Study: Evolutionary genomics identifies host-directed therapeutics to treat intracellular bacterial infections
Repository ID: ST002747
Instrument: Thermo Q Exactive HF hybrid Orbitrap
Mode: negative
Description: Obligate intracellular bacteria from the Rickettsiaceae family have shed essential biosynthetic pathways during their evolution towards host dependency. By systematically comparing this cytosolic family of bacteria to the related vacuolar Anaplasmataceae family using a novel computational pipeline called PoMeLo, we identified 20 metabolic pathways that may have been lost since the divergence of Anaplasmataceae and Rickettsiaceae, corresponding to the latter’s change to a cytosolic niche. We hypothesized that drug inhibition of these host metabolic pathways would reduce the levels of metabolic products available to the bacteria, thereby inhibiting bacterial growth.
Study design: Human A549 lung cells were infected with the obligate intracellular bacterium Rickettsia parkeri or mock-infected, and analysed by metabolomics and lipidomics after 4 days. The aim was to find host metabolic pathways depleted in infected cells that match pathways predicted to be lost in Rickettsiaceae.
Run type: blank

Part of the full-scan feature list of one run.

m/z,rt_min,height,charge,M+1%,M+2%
301.789,11.71,1.7e5,-,-,-
979.764,11.72,8.2e4,-,-,-
310.283,11.72,7.9e4,-,-,-
704.557,11.72,7.4e4,-,-,-
225.185,11.73,8.0e4,-,-,-
587.508,11.73,7.0e4,-,-,-
1034.691,11.73,1.3e5,-,-,-
461.159,11.74,1.1e5,-,-,-
562.306,11.74,6.7e4,-,-,-
417.211,11.75,7.5e4,-,-,-
298.247,11.75,6.9e4,-,-,-
988.701,11.76,1.1e5,-,-,-
772.378,11.76,7.3e4,-,-,-
678.541,11.76,6.7e4,-,-,-
938.704,11.76,2.2e5,-,-,-
270.215,11.76,6.8e4,-,-,-
289.087,11.77,7.9e4,-,-,-
612.394,11.77,7.7e4,-,-,-
230.049,11.77,9.0e4,-,-,-
873.705,11.77,8.6e4,-,-,-
440.310,11.77,7.7e4,-,-,-
688.555,11.77,7.1e4,-,-,-
682.572,11.78,1.5e5,-,-,-
390.294,11.78,7.9e4,-,-,-
228.204,11.79,7.5e4,-,-,-
239.201,11.80,7.3e4,-,-,-
510.349,11.80,1.1e5,-,-,-
634.506,11.81,1.1e5,-,-,-
498.308,11.81,9.6e4,-,-,-
398.291,11.81,9.3e4,-,-,-
843.652,11.81,8.7e4,-,-,-
231.123,11.81,8.7e4,-,-,-
509.374,11.81,7.6e4,-,-,-
225.186,11.81,7.0e4,-,-,-
301.795,11.81,1.2e5,-,-,-
911.682,11.81,8.2e4,-,-,-
451.310,11.81,7.5e4,-,-,-
455.250,11.81,7.2e4,-,-,-
443.972,11.81,7.1e4,-,-,-
236.971,11.81,6.8e4,-,-,-
